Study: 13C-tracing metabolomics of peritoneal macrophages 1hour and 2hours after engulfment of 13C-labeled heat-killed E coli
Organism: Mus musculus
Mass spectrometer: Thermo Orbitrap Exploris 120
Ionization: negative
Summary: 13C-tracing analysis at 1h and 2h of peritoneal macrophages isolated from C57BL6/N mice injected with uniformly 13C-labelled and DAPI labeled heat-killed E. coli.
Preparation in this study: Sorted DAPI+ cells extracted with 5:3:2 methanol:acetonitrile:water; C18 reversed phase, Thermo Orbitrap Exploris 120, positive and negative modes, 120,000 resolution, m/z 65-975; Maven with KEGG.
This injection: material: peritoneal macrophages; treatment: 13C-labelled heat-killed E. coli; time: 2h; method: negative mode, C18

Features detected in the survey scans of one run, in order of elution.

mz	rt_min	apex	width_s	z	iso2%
329.233	1.92	4.1e5	2	1	-
194.987	1.92	2.9e5	2	-	-
255.160	1.92	2.5e5	4	-	-
309.153	1.92	1.9e5	3	-	-
568.362	1.92	1.6e5	8	-	-
331.176	1.92	1.5e5	4	-	-
257.133	1.92	1.4e5	10	-	-
397.078	1.92	1.3e5	2	-	-
437.071	1.92	1.0e5	2	-	-
118.933	1.92	8.1e4	11	-	-
490.130	1.92	7.8e4	6	-	-
142.020	1.92	7.4e4	3	-	-
197.808	1.92	2.6e5	5	-	-
150.002	1.92	2.0e5	2	-	-
355.112	1.92	1.7e5	1	-	-
582.378	1.92	1.7e5	10	-	-
365.140	1.92	1.3e5	2	-	-
199.805	1.92	1.2e5	5	-	-
219.088	1.92	8.6e4	8	-	-
266.147	1.92	8.1e4	1	-	-
401.182	1.92	7.8e4	5	-	-
347.150	1.92	6.8e4	2	-	-
309.171	1.92	1.3e5	3	-	-
278.148	1.92	1.0e5	1	-	-
168.030	1.92	9.5e4	2	-	-
411.233	1.92	7.8e4	2	-	-
141.092	1.92	7.7e4	3	-	-
299.186	1.93	3.3e5	3	1	-
195.811	1.93	2.0e5	5	-	-
365.073	1.93	1.3e5	1	-	-
341.161	1.93	1.2e5	4	-	-
289.070	1.93	1.2e5	6	-	-
419.021	1.93	1.0e5	1	-	-
251.114	1.93	9.7e4	8	-	-
238.913	1.93	8.3e4	5	-	-
673.420	1.93	7.2e4	1	-	-
391.197	1.93	6.8e4	2	-	-
405.268	1.93	2.9e5	11	-	-
321.174	1.93	2.4e5	2	-	-
153.869	1.93	1.5e5	7	-	-
375.309	1.93	1.5e5	4	-	-
383.044	1.93	1.4e5	2	-	-
387.202	1.93	1.2e5	8	-	-
93.001	1.93	1.2e5	15	-	-
415.234	1.93	1.1e5	6	-	-
443.066	1.93	9.4e4	2	-	-
389.182	1.93	9.1e4	4	-	-
492.127	1.93	8.7e4	5	-	-
858.678	1.93	8.2e4	2	-	-
357.228	1.93	7.4e4	4	-	-
199.134	1.94	6.5e5	3	-	-
169.087	1.94	2.6e5	6	-	-
543.445	1.94	2.0e5	2	-	-
345.192	1.94	9.0e4	7	-	-
323.186	1.94	8.0e4	5	-	-
399.202	1.94	7.4e4	8	-	-
507.273	1.94	6.0e5	1	1	-
531.273	1.94	4.5e5	1	1	-
257.176	1.94	3.8e5	3	1	-
323.169	1.94	3.0e5	2	-	-
451.087	1.94	2.5e5	2	-	-
571.289	1.94	2.0e5	1	-	-
355.176	1.94	1.3e5	5	-	-
496.268	1.94	1.2e5	2	-	-
345.228	1.94	1.1e5	6	-	-
147.959	1.94	1.0e5	6	-	-
93.824	1.94	9.1e4	2	-	-
216.854	1.95	6.2e5	6	-	-
411.094	1.95	4.5e5	2	1	-
369.127	1.95	3.6e5	2	1	40
379.156	1.95	2.9e5	2	1	-
645.326	1.95	1.5e5	1	-	-
285.171	1.95	1.4e5	6	-	-
408.268	1.95	1.3e5	2	-	-
695.350	1.95	1.3e5	2	-	-
371.171	1.95	8.4e4	6	-	-
343.071	1.95	8.1e4	11	-	-
77.792	1.95	8.1e4	1	-	-
325.668	1.95	7.8e4	2	-	-
877.371	1.95	4.2e5	2	1	-
343.213	1.95	4.1e5	2	1	-
329.153	1.95	3.4e5	2	-	-
221.155	1.95	2.8e5	2	-	-
719.441	1.95	2.1e5	2	-	-
313.202	1.95	2.0e5	4	-	-
522.284	1.95	1.3e5	2	-	-
396.146	1.95	1.2e5	2	-	-
371.207	1.95	1.1e5	11	-	-
183.012	1.95	1.1e5	5	-	-
384.176	1.95	1.0e5	6	-	-
356.171	1.95	9.5e4	1	-	-
361.163	1.95	7.7e4	1	-	-
431.229	1.95	6.9e4	5	-	-
236.105	1.96	4.3e5	2	-	-
375.308	1.96	2.0e5	3	-	-
597.305	1.96	1.8e5	2	-	-
357.192	1.96	1.4e5	4	-	-
97.328	1.96	1.1e5	4	-	-
305.216	1.96	4.9e5	2	1	-
270.208	1.96	4.2e5	2	-	-
118.927	1.96	2.4e5	5	-	-
291.160	1.96	1.7e5	2	-	-
331.150	1.96	1.6e5	1	-	-
515.340	1.96	1.4e5	2	-	-
152.035	1.96	1.2e5	4	-	-
228.991	1.96	1.2e5	17	-	-
155.108	1.96	1.1e5	6	-	-
221.082	1.96	7.0e4	2	-	-
284.223	1.96	2.5e5	2	-	-
269.176	1.96	2.1e5	5	-	-
337.184	1.96	1.8e5	3	-	-
287.187	1.96	1.5e5	2	-	-
417.156	1.96	1.3e5	2	-	-
155.866	1.96	1.2e5	8	-	-
401.218	1.96	1.1e5	11	-	-
381.195	1.96	1.0e5	4	-	-
159.939	1.96	9.9e4	4	-	-
503.108	1.96	9.2e4	11	-	-
125.900	1.96	8.8e4	10	-	-
381.259	1.96	8.0e4	2	-	-
332.174	1.97	6.0e5	2	2	-
557.289	1.97	3.7e5	2	-	-
371.084	1.97	1.3e5	16	-	-
452.346	1.97	1.3e5	2	-	-
369.192	1.97	1.2e5	8	-	-
533.289	1.97	1.0e5	1	-	-
583.381	1.97	7.9e4	4	-	-
401.302	1.97	5.4e5	2	1	-
387.286	1.97	3.5e5	2	-	-
383.143	1.97	3.3e5	2	-	-
335.190	1.97	1.8e5	1	-	-
483.273	1.97	1.6e5	1	-	-
665.355	1.97	1.3e5	2	-	-
651.376	1.97	1.1e5	1	-	-
121.016	1.97	1.0e5	13	-	-
373.187	1.97	9.9e4	8	-	-
81.296	1.97	9.5e4	2	-	-
377.257	1.97	9.5e4	3	-	-
425.071	1.97	7.4e4	3	-	-
425.110	1.98	5.0e5	2	-	-
393.172	1.98	2.8e5	2	-	-
733.457	1.98	2.3e5	2	1	-
465.102	1.98	1.6e5	2	-	-
963.407	1.98	1.5e5	1	-	-
709.366	1.98	1.5e5	3	1	-
160.038	1.98	1.4e5	17	-	-
385.140	1.98	1.1e5	2	-	-
499.327	1.98	1.0e5	1	-	-
502.336	1.98	8.8e4	2	-	-
145.027	1.98	8.5e4	2	-	-
372.139	1.98	8.3e4	3	-	-
435.242	1.98	7.0e4	7	-	-
609.214	1.98	2.5e5	1	-	-
217.854	1.98	1.4e5	6	-	-
93.824	1.98	1.1e5	2	-	-
229.181	1.99	6.0e5	3	1	-
441.253	1.99	5.7e5	1	-	-
559.304	1.99	4.9e5	1	1	-
323.190	1.99	3.1e5	1	-	-
327.254	1.99	1.9e5	2	-	-
387.239	1.99	1.5e5	2	-	-
80.002	1.99	1.3e5	36	-	-
301.202	1.99	9.7e4	12	-	-
135.895	1.99	5.4e5	5	-	-
375.309	1.99	2.6e5	3	-	-
311.981	1.99	7.6e4	2	-	-
485.279	2.00	2.4e5	1	-	-
529.305	2.00	1.6e5	2	-	-
297.047	2.00	1.3e5	1	-	-
285.065	2.00	9.8e4	8	-	-
215.051	2.00	1.8e5	2	-	-
403.195	2.00	1.5e5	2	-	-
289.054	2.00	1.2e5	2	-	-
147.019	2.00	9.8e4	4	-	-
305.067	2.01	5.2e5	2	-	-
341.044	2.01	5.1e5	3	-	-
439.125	2.01	3.5e5	1	-	-
271.192	2.01	3.2e5	2	-	-
747.473	2.01	2.6e5	2	-	-
397.158	2.01	2.5e5	2	-	-
407.187	2.01	1.8e5	2	-	-
373.223	2.01	1.4e5	9	-	-
135.945	2.01	7.8e4	10	-	-
473.403	2.01	2.2e5	2	-	-
343.041	2.01	2.0e5	3	-	-
501.111	2.01	1.9e5	11	-	-
366.087	2.01	1.7e5	3	-	-
723.381	2.01	1.2e5	1	-	-
444.786	2.01	1.2e5	2	-	-
499.126	2.01	1.1e5	3	-	-
361.242	2.01	1.1e5	8	-	-
281.176	2.01	3.4e5	4	-	-
408.268	2.01	1.8e5	5	-	-
411.242	2.01	1.6e5	2	-	-
461.249	2.01	1.3e5	2	-	-
507.191	2.01	8.2e4	1	-	-
343.249	2.01	6.9e4	5	-	-
305.176	2.02	3.1e5	4	-	-
118.933	2.02	9.4e4	4	-	-
435.278	2.02	8.2e4	3	-	-
480.119	2.02	7.6e4	2	-	-
97.328	2.02	2.4e5	4	-	-
497.129	2.02	2.2e5	7	-	-
237.150	2.02	2.0e5	5	-	-
503.108	2.02	1.3e5	4	-	-
844.607	2.02	1.1e5	5	-	-
758.498	2.02	8.3e4	2	-	-
347.094	2.03	4.3e5	10	-	-
229.145	2.03	3.0e5	1	-	-
375.309	2.03	2.7e5	2	-	-
444.142	2.03	2.0e5	15	-	-
395.239	2.03	1.4e5	5	-	-
248.080	2.03	1.2e5	2	-	-
355.213	2.03	1.1e5	6	-	-
866.591	2.03	1.1e5	3	-	-
767.418	2.03	1.0e5	4	-	-
431.177	2.03	1.0e5	7	-	-
315.218	2.03	9.7e4	4	-	-
413.218	2.03	9.1e4	9	-	-
283.192	2.03	5.8e5	2	1	-
224.028	2.03	4.2e5	1	-	-
467.812	2.03	3.5e5	2	2	-
353.215	2.03	3.0e5	2	-	-
466.307	2.03	2.6e5	2	2	-
160.936	2.03	2.5e5	16	-	-
363.221	2.03	2.2e5	1	-	-
812.582	2.03	1.7e5	2	-	-
847.625	2.03	1.3e5	4	-	-
121.016	2.03	1.2e5	1	-	-
389.255	2.03	9.7e4	3	-	-
312.117	2.03	9.3e4	4	-	-
427.234	2.03	9.2e4	2	-	-
321.211	2.04	3.8e5	2	-	-
857.675	2.04	2.4e5	12	-	-
469.317	2.04	2.3e5	2	-	-
445.187	2.04	2.2e5	1	-	-
813.472	2.04	1.6e5	9	-	-
459.303	2.04	1.5e5	2	-	-
295.191	2.04	1.3e5	9	-	-
345.283	2.04	1.2e5	1	-	-
448.167	2.04	1.2e5	6	-	-
431.228	2.04	1.0e5	1	-	-
143.071	2.04	7.4e4	2	-	-
425.258	2.04	4.7e5	1	-	-
351.221	2.04	2.8e5	2	-	-
286.211	2.04	9.9e4	2	-	-
820.606	2.04	8.6e4	3	-	-
461.310	2.05	3.6e5	2	2	-
460.306	2.05	3.1e5	1	2	-
959.019	2.05	2.8e5	5	1	-
462.815	2.05	2.4e5	2	-	-
462.257	2.05	1.6e5	2	-	-
738.508	2.05	1.5e5	8	-	-
490.281	2.05	1.4e5	2	-	-
762.529	2.05	1.3e5	3	-	-
358.127	2.05	1.3e5	12	-	-
458.801	2.05	1.3e5	1	-	-
511.304	2.05	1.1e5	2	-	-
792.531	2.05	1.0e5	4	-	-
128.010	2.05	7.9e4	2	-	-
780.919	2.05	7.4e4	4	-	-
790.596	2.05	7.2e4	2	-	-
97.328	2.05	2.6e5	2	-	-
459.805	2.05	1.8e5	3	-	-
932.967	2.05	1.2e5	1	-	-
409.271	2.05	7.8e4	2	-	-
911.461	2.05	5.8e5	2	2	-
919.458	2.05	2.4e5	2	2	-
513.310	2.05	1.4e5	1	-	-
677.549	2.05	9.2e4	2	-	-
101.061	2.05	7.6e4	4	-	-
903.463	2.06	5.6e5	2	2	-
431.220	2.06	3.5e5	1	-	-
195.139	2.06	3.4e5	1	-	-
447.172	2.06	2.0e5	9	-	-
93.824	2.06	1.8e5	5	-	-
369.228	2.06	1.8e5	8	-	-
453.804	2.06	8.8e4	2	-	-
489.278	2.06	5.0e5	3	-	-
341.233	2.06	4.6e5	3	1	-
747.566	2.06	3.1e5	15	-	-
161.914	2.06	2.3e5	12	-	-
385.223	2.06	1.5e5	10	-	-
804.612	2.06	1.3e5	6	-	-
415.234	2.06	1.1e5	6	-	-
393.223	2.06	9.2e4	3	-	-
871.691	2.07	3.9e5	12	-	-
223.134	2.07	3.3e5	2	-	-
461.249	2.07	2.4e5	1	-	-
945.510	2.07	1.5e5	6	-	-
716.524	2.07	1.2e5	4	-	-
738.540	2.07	1.2e5	5	-	-
419.283	2.07	2.3e5	15	-	-
838.597	2.07	1.7e5	4	-	-
826.560	2.07	1.6e5	8	-	-
359.262	2.07	1.5e5	10	-	-
470.286	2.07	1.4e5	7	-	-
790.559	2.07	1.2e5	3	-	-
779.563	2.07	9.5e4	2	-	-
343.212	2.07	9.4e4	2	-	-
614.358	2.07	9.2e4	2	-	-
371.244	2.08	3.2e5	3	-	-
299.223	2.08	3.1e5	2	-	-
297.207	2.08	3.0e5	2	-	-
403.252	2.08	2.9e5	17	-	-
299.081	2.08	1.6e5	10	-	-
191.108	2.08	1.4e5	3	-	-
742.539	2.08	1.3e5	9	-	-
813.974	2.08	1.2e5	1	-	-
219.088	2.08	9.1e4	4	-	-
761.581	2.08	5.7e5	18	-	-
765.913	2.08	5.3e5	5	-	-
169.123	2.08	2.9e5	4	-	-
787.925	2.08	2.7e5	2	-	-
349.091	2.08	2.3e5	10	-	-
439.273	2.08	1.5e5	2	-	-
365.233	2.08	1.5e5	4	-	-
248.080	2.08	1.3e5	2	-	-
159.939	2.08	1.2e5	6	-	-
467.276	2.08	1.1e5	2	-	-
845.675	2.08	1.1e5	6	-	-
97.328	2.09	4.2e5	2	-	-
757.916	2.09	3.2e5	4	2	-
383.244	2.09	3.1e5	4	-	-
390.277	2.09	2.6e5	3	-	-
423.145	2.09	2.5e5	15	-	-
207.139	2.09	2.2e5	2	-	-
351.217	2.09	2.2e5	5	-	-
868.607	2.09	1.9e5	7	1	-
444.198	2.09	1.5e5	10	-	-
307.205	2.09	1.4e5	3	-	-
417.090	2.09	1.3e5	7	-	-
187.098	2.09	9.8e4	3	-	-
311.117	2.09	5.5e5	13	-	-
958.517	2.09	3.3e5	4	-	-
359.120	2.09	1.6e5	5	-	-
385.171	2.09	1.4e5	7	-	-
165.019	2.09	1.3e5	5	-	-
472.258	2.09	1.3e5	4	-	-
115.076	2.09	1.0e5	4	-	-
241.181	2.10	5.1e5	6	-	-
631.516	2.10	2.1e5	2	-	-
537.383	2.10	2.1e5	3	-	-
387.275	2.10	2.0e5	5	-	-
389.254	2.10	2.0e5	5	-	-
431.185	2.10	1.9e5	4	-	-
353.234	2.10	1.8e5	8	-	-
357.207	2.10	1.8e5	2	-	-
784.513	2.10	1.8e5	3	-	-
866.590	2.10	1.7e5	2	-	-
805.579	2.10	1.5e5	8	-	-
501.110	2.10	1.5e5	3	-	-
832.607	2.10	1.4e5	6	-	-
411.275	2.10	1.4e5	2	-	-
749.532	2.10	1.4e5	9	-	-
523.295	2.10	1.4e5	2	-	-
225.111	2.10	1.3e5	2	-	-
138.890	2.10	1.2e5	3	-	-
828.569	2.10	1.2e5	2	-	-
827.600	2.10	1.1e5	2	-	-
379.297	2.10	9.5e4	4	-	-
479.118	2.10	3.9e5	13	-	-
375.269	2.10	2.2e5	7	-	-
803.563	2.10	1.9e5	3	-	-
431.177	2.10	1.7e5	6	-	-
381.241	2.10	1.0e5	2	-	-
375.309	2.10	5.3e5	7	-	-
762.585	2.10	2.9e5	19	-	-
375.315	2.10	2.7e5	7	-	-
565.396	2.10	2.6e5	2	-	-
93.824	2.10	2.5e5	2	-	-
357.228	2.10	2.5e5	3	-	-
571.327	2.10	2.2e5	1	-	-
399.239	2.10	2.1e5	4	-	-
453.286	2.10	1.7e5	2	-	-
361.242	2.10	1.5e5	5	-	-
445.247	2.10	1.5e5	2	-	-
373.278	2.10	1.5e5	4	-	-
348.203	2.10	1.5e5	3	-	-
427.201	2.10	1.4e5	8	-	-
295.086	2.10	1.4e5	4	-	-
838.596	2.10	1.1e5	3	-	-
775.903	2.10	1.1e5	4	-	-
585.492	2.11	4.8e5	1	-	-
97.328	2.11	4.8e5	2	-	-
959.523	2.11	2.4e5	7	2	-
385.260	2.11	2.3e5	9	-	-
852.612	2.11	2.2e5	15	1	-
772.528	2.11	2.1e5	5	-	-
462.257	2.11	2.1e5	2	-	-
513.238	2.11	2.0e5	8	-	-
421.262	2.11	1.9e5	5	-	-
561.401	2.11	1.8e5	2	-	-
413.255	2.11	1.7e5	4	-	-
227.202	2.11	1.5e5	12	-	-
413.231	2.11	1.2e5	4	-	-
766.415	2.11	3.5e5	7	2	-
545.264	2.11	2.4e5	3	-	-
365.233	2.11	2.4e5	2	-	-
167.144	2.11	2.3e5	1	-	-
